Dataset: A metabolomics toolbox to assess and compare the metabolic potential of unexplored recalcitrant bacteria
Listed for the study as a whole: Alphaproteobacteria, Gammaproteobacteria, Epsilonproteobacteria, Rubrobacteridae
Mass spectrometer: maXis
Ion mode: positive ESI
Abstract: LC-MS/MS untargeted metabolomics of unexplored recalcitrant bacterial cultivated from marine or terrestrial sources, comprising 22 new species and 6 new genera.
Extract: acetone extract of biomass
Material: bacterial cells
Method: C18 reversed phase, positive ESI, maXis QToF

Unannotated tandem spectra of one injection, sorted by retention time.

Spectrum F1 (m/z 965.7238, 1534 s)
965.7229	1000

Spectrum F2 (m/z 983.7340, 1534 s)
983.7338	1000
982.7027	18

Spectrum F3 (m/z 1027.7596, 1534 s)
1027.7601	1000
1025.7240	53

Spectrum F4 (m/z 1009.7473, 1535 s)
1009.7498	1000
799.5143	9
728.4959	8
727.4938	12

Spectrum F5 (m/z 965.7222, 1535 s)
965.7222	1000
683.4677	11

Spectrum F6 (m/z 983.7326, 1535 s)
983.7338	1000
981.6995	31

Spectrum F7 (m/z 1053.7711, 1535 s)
1053.7749	1000
771.5202	21

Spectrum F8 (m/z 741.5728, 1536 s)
741.5726	1000
724.5505	20
459.3173	27

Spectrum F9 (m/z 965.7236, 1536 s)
965.7228	1000
769.5048	5
683.4690	8

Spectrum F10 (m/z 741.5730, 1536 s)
741.5734	1000
724.5465	14
459.3175	23
123.0519	12

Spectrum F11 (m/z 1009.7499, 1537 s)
1009.7482	1000
728.5000	6
727.4937	18

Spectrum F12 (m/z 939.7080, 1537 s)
939.7072	1000
